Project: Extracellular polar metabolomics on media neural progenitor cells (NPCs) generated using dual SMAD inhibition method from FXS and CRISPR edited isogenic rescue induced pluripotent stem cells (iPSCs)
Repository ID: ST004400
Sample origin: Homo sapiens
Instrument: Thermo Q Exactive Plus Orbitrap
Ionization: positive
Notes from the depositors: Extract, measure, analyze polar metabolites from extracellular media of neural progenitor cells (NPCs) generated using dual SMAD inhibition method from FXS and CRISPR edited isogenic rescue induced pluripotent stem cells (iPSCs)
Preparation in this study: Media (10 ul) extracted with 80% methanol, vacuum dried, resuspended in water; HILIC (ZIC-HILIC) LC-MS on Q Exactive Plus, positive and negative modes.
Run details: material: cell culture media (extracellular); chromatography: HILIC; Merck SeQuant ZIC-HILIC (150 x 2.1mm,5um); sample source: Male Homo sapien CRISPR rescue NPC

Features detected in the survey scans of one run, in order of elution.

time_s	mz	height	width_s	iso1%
13	208.022	9.1e4	27	-
13	174.076	5.5e4	27	-
13	168.102	4.2e4	12	-
15	156.138	4.4e4	10	-
15	191.093	3.9e4	14	-
15	143.034	3.4e4	12	-
19	178.131	8.4e4	33	-
19	129.055	5.3e4	13	-
19	176.070	4.9e4	13	-
22	156.065	5.2e4	26	-
22	236.103	4.0e4	9	-
23	125.084	3.9e4	22	-
25	228.134	5.8e4	25	-
25	118.092	5.0e4	40	-
25	174.112	4.3e4	12	-
25	416.373	4.2e4	26	-
25	184.097	4.2e4	14	-
25	172.169	4.2e4	12	-
25	219.106	4.2e4	16	-
28	137.071	2.3e5	48	-
28	497.236	5.7e4	6	-
28	409.183	5.6e4	22	-
28	130.164	5.3e4	20	-
28	196.064	4.9e4	9	-
28	232.108	3.8e4	12	-
28	145.985	3.6e4	14	-
29	150.091	5.1e4	33	-
29	239.211	5.1e4	16	-
29	233.044	4.7e4	20	-
29	186.221	3.7e4	20	-
29	146.165	3.5e4	17	-
30	203.081	5.4e4	46	-
30	277.095	5.2e4	74	-
30	170.092	4.7e4	16	-
32	150.077	2.2e5	63	-
32	283.175	6.7e4	89	-
32	164.070	5.0e4	79	-
32	245.113	4.8e4	36	-
32	181.108	4.3e4	16	-
32	123.051	3.7e4	29	-
32	172.112	3.7e4	35	-
33	136.056	7.6e4	38	-
33	461.181	5.8e4	36	-
33	428.275	5.7e4	38	-
33	157.061	5.2e4	10	-
33	199.083	4.0e4	7	-
35	97.029	4.7e4	20	-
35	205.064	4.3e4	12	-
36	136.067	7.1e4	7	-
38	204.123	2.2e5	9	-
38	130.164	8.1e4	22	-
38	236.164	5.3e4	10	-
38	192.009	5.1e4	16	-
39	208.022	1.0e5	39	-
41	432.280	5.7e4	36	-
41	223.064	5.2e4	17	-
41	175.119	4.5e4	46	-
41	234.038	3.6e4	13	-
42	233.078	5.7e4	10	-
42	87.044	5.1e4	40	-
42	184.144	4.4e4	36	-
42	214.108	4.3e4	13	-
42	179.119	4.0e4	9	-
43	444.123	5.1e4	68	-
43	321.130	5.0e4	19	-
43	182.165	4.8e4	14	-
45	174.112	5.7e4	14	-
45	328.295	4.9e4	10	-
46	132.166	6.2e4	25	-
46	239.248	5.5e4	26	-
46	156.065	4.1e4	14	-
46	153.077	4.0e4	6	-
48	237.123	6.4e4	30	-
48	375.937	5.8e4	46	-
48	205.108	4.5e4	19	-
49	118.082	1.3e5	26	-
49	130.154	1.1e5	23	-
49	186.076	6.3e4	29	-
49	164.057	5.7e4	76	-
49	161.128	4.6e4	13	-
51	192.175	1.2e5	45	-
51	220.108	8.4e4	81	-
51	233.078	6.4e4	30	-
51	541.262	5.1e4	9	-
51	192.065	4.5e4	12	-
51	186.112	4.2e4	12	-
52	207.087	6.0e4	38	-
52	132.056	5.9e4	65	-
52	208.133	5.0e4	14	-
52	452.880	5.0e4	16	-
52	97.029	4.7e4	32	-
53	140.070	1.2e5	65	-
53	131.156	6.0e4	22	-
53	233.043	5.2e4	22	-
53	248.112	4.8e4	26	-
53	203.102	4.3e4	12	-
55	319.072	6.5e4	26	-
55	453.209	6.0e4	12	-
55	228.134	5.2e4	19	-
56	277.104	7.0e4	91	-
56	181.108	5.7e4	52	-
56	321.130	4.1e4	9	-
58	118.082	1.1e5	20	-
58	205.064	5.7e4	9	-
58	116.090	5.5e4	105	-
58	163.050	5.2e4	68	-
58	131.165	4.9e4	30	-
59	365.157	6.6e4	100	-
59	169.133	5.8e4	55	-
59	241.118	5.1e4	16	-
59	353.145	5.0e4	12	-
59	244.083	4.9e4	12	-
59	146.165	4.9e4	26	-
61	196.108	6.5e4	59	-
61	136.067	6.1e4	6	-
61	205.108	4.1e4	10	-
62	187.144	6.5e4	98	-
62	300.201	4.8e4	68	-
62	172.112	4.4e4	17	-
62	156.065	4.2e4	23	-
62	198.923	4.0e4	9	-
62	157.061	3.8e4	14	-
64	222.116	7.7e4	85	-
64	193.155	4.3e4	10	-
64	388.341	4.1e4	10	-
64	83.050	4.0e4	13	-
65	186.221	5.7e4	19	-
65	147.076	5.2e4	48	-
65	245.149	3.6e4	12	-
66	137.071	2.2e5	13	-
66	208.022	8.8e4	16	-
66	176.070	4.4e4	26	-
66	215.157	4.2e4	16	-
66	134.118	3.9e4	6	-
66	236.103	3.9e4	16	-
68	280.121	7.8e4	76	-
68	146.117	7.1e4	95	-
68	136.067	6.6e4	12	-
68	140.034	6.5e4	58	-
68	201.160	6.0e4	14	-
68	203.139	5.5e4	42	-
69	136.056	6.1e4	19	-
69	122.077	5.0e4	14	-
69	192.088	4.8e4	25	-
69	180.065	4.6e4	26	-
71	125.038	6.9e4	94	-
71	113.090	4.9e4	43	-
71	182.165	3.6e4	10	-
72	208.022	9.2e4	23	-
72	141.051	6.0e4	61	-
72	304.299	6.0e4	10	-
72	227.139	5.7e4	32	-
72	161.128	4.5e4	19	-
74	213.232	6.0e4	27	-
74	171.138	5.9e4	92	-
74	240.113	5.8e4	68	-
74	497.235	5.2e4	12	-
74	113.060	4.7e4	17	-
74	119.118	4.6e4	10	-
75	91.055	3.1e5	20	-
75	122.071	1.9e5	113	-
75	118.082	1.1e5	26	-
75	186.076	6.7e4	48	-
75	85.040	5.7e4	102	-
75	223.065	4.0e4	23	-
77	137.071	2.4e5	43	-
77	353.145	5.1e4	27	-
78	136.067	7.1e4	9	-
78	129.139	5.2e4	17	-
78	206.081	4.5e4	6	-
78	124.041	4.0e4	16	-
79	337.296	8.4e4	50	-
79	193.154	6.1e4	13	-
79	104.037	6.0e4	30	-
79	213.113	5.0e4	23	-
79	100.051	4.9e4	49	-
79	123.067	4.6e4	26	-
81	165.077	4.9e4	22	-
81	168.149	4.3e4	14	-
82	118.083	1.1e5	12	-
82	160.076	7.9e4	45	-
82	147.092	6.6e4	36	-
82	122.086	6.6e4	23	-
82	230.150	5.6e4	20	-
82	97.029	4.2e4	10	-
84	453.209	6.8e4	33	-
85	225.131	1.3e5	55	-
85	193.108	7.9e4	92	-
85	240.109	5.1e4	13	-
85	113.090	4.9e4	27	-
87	91.055	3.3e5	19	-
87	209.013	6.3e4	10	-
87	175.108	5.8e4	53	-
87	196.097	5.2e4	10	-
87	230.102	4.9e4	13	-
87	156.138	3.9e4	17	-
88	120.081	6.5e4	32	-
88	206.129	5.0e4	46	-
88	156.065	4.3e4	19	-
90	128.090	6.3e4	71	-
90	208.133	6.2e4	40	-
90	135.092	5.2e4	23	-
90	261.087	5.1e4	17	-
90	191.093	4.9e4	20	-
90	153.077	4.7e4	19	-
91	206.154	3.9e5	46	14
91	112.040	2.0e5	95	-
91	178.115	1.1e5	63	-
91	178.116	9.1e4	27	-
91	210.196	7.9e4	69	-
91	137.107	6.6e4	26	-
91	203.081	5.8e4	30	-
91	170.092	5.4e4	27	-
91	150.091	4.8e4	29	-
91	192.065	4.7e4	7	-
92	122.085	6.0e4	25	-
92	223.165	5.2e4	36	-
94	238.199	1.7e5	40	-
94	140.070	1.1e5	9	-
94	257.959	6.8e4	36	-
94	257.149	6.6e4	45	-
94	141.138	6.4e4	87	-
94	207.113	5.0e4	13	-
94	215.158	3.9e4	9	-
95	208.022	8.7e4	10	-
95	91.095	7.3e4	98	-
95	224.103	4.1e4	14	-
97	199.217	1.3e5	27	-
97	178.129	9.2e4	50	-
97	115.123	7.9e4	78	-
97	154.050	5.8e4	49	-
97	196.133	5.5e4	27	-
97	184.144	5.3e4	29	-
97	215.139	4.7e4	20	-
98	118.082	1.3e5	50	-
98	117.066	7.0e4	71	-
98	174.076	6.4e4	13	-
98	178.108	6.0e4	16	-
98	174.112	5.7e4	23	-
98	196.108	5.5e4	32	-
98	97.040	5.4e4	20	-
100	122.077	6.9e4	30	-
100	122.086	6.4e4	16	-
100	147.092	5.7e4	12	-
100	134.118	4.1e4	9	-
101	339.311	1.4e5	35	-
101	139.988	6.9e4	97	-
101	339.373	6.8e4	38	-
101	200.058	5.8e4	29	-
101	182.165	5.6e4	32	-
101	132.056	4.3e4	14	-
103	193.155	7.0e4	14	-
103	146.165	5.6e4	38	-
103	222.124	4.7e4	16	-
104	91.055	3.3e5	17	-
104	150.077	2.3e5	36	-
104	151.097	1.2e5	16	-
104	208.022	8.9e4	7	-
104	182.190	8.7e4	26	-
104	207.087	6.4e4	48	-
104	259.190	5.9e4	19	-
104	240.109	5.5e4	9	-
104	186.112	5.2e4	14	-
104	176.082	5.0e4	10	-
105	118.091	1.2e5	27	-
105	198.149	7.6e4	65	-
105	176.071	5.4e4	10	-
105	94.045	4.2e4	10	-
107	130.123	3.8e5	84	-
107	384.581	1.4e5	7	68
107	179.119	5.9e4	12	-
107	239.248	5.2e4	30	-
107	230.150	5.1e4	14	-
107	212.139	4.7e4	23	-
108	211.180	1.3e5	39	-
108	178.133	1.0e5	53	-
110	434.780	1.3e5	9	-
110	290.189	1.3e5	9	-
110	628.194	1.2e5	7	-
110	359.482	1.1e5	7	-
110	703.214	8.4e4	6	-
111	389.253	1.6e5	7	56
111	371.101	1.1e5	7	-
111	554.176	1.1e5	6	-
111	334.729	9.6e4	6	-
111	350.206	9.6e4	7	-
111	362.986	9.6e4	7	-
111	351.577	9.5e4	6	-
111	223.064	9.0e4	9	-
113	300.199	1.6e5	10	-
113	485.289	1.1e5	7	-
114	399.250	4.7e5	9	-
114	293.191	2.3e5	10	32
114	334.479	1.4e5	7	-
114	256.850	1.3e5	6	-
114	703.540	1.0e5	22	-
114	502.318	8.3e4	13	-
116	113.060	4.3e5	9	-
116	348.202	3.0e5	7	-
116	570.386	2.6e5	10	-
116	421.317	2.3e5	10	-
116	293.222	1.4e5	10	-
116	741.575	1.1e5	12	-
116	553.407	9.6e4	6	-
116	112.327	8.6e4	6	-
117	304.175	3.1e5	9	-
117	149.060	2.4e5	10	-
117	720.383	2.2e5	9	-
117	758.495	1.5e5	9	-
117	695.451	1.1e5	13	-
117	702.125	1.1e5	9	-
117	306.217	1.0e5	7	-
117	731.019	9.8e4	9	-
118	415.211	3.8e5	12	27
118	728.973	1.6e5	10	140
118	118.065	1.6e5	20	-
118	753.492	1.6e5	13	-
118	725.387	1.6e5	7	-
118	749.488	1.6e5	14	-
118	708.462	1.6e5	19	-
118	698.455	1.5e5	12	-
118	715.383	1.5e5	16	-
118	773.501	1.5e5	14	-
118	732.391	1.4e5	7	-
118	749.577	1.3e5	13	-
118	775.503	1.2e5	19	-
118	712.462	1.2e5	17	-
118	760.491	1.2e5	7	-
118	706.962	1.2e5	9	-
118	755.035	1.1e5	12	-
118	733.977	1.1e5	12	-
118	687.452	1.0e5	13	-
118	715.012	1.0e5	14	-
118	784.415	9.5e4	12	-
118	739.482	9.0e4	7	-
118	698.622	8.5e4	14	-
118	369.169	8.3e4	10	-
118	309.217	8.3e4	9	-
118	711.544	7.6e4	13	-
118	741.984	7.2e4	17	-
120	719.467	3.0e5	6	64
120	267.123	3.0e5	10	-
120	121.065	2.6e5	12	-
120	381.286	2.4e5	12	-
120	704.460	2.3e5	9	-
120	709.462	1.8e5	13	-
120	736.476	1.7e5	12	-
120	737.480	1.6e5	13	-
120	753.577	1.6e5	13	-
120	731.474	1.6e5	9	-
120	718.468	1.5e5	17	-
120	742.482	1.5e5	14	-
120	744.986	1.5e5	14	134
120	726.390	1.2e5	14	-
120	740.394	1.2e5	9	-
120	750.944	1.2e5	12	-
120	713.378	1.2e5	9	-
120	737.393	1.1e5	17	-
120	769.499	1.0e5	9	-
120	725.222	9.4e4	6	-
120	703.375	8.7e4	10	-
120	716.715	8.5e4	16	-
120	673.438	7.9e4	12	-
120	694.532	7.8e4	13	-
121	243.183	2.4e5	13	-
121	715.465	2.1e5	10	-
121	750.988	1.9e5	13	-
121	748.487	1.7e5	14	-
121	724.383	1.7e5	23	-
121	720.553	1.6e5	14	-
121	735.476	1.4e5	13	-
121	757.493	1.3e5	20	-
121	736.392	1.3e5	26	-
121	693.453	1.3e5	14	67
121	730.932	1.3e5	19	-
121	723.970	1.2e5	9	-
121	719.386	1.2e5	10	-
121	728.806	1.2e5	10	-
121	777.505	1.2e5	16	-
121	713.464	1.1e5	16	59
121	759.491	1.0e5	16	-
121	634.403	1.0e5	10	-
121	760.402	1.0e5	9	-
121	712.192	9.1e4	13	-
121	743.211	6.5e4	9	-
123	710.462	1.9e5	9	-
123	764.494	1.8e5	10	68
123	681.447	1.5e5	9	54
123	725.472	1.4e5	20	-
123	752.486	1.4e5	14	-
123	183.078	1.2e5	7	-
123	401.159	1.0e5	10	-
123	769.411	9.5e4	10	-
123	730.473	9.1e4	12	-
123	721.636	9.0e4	16	-
123	744.888	8.4e4	14	-
123	734.476	7.8e4	12	-
123	797.518	7.2e4	12	-
123	716.553	6.6e4	13	-
124	158.154	2.9e5	14	-
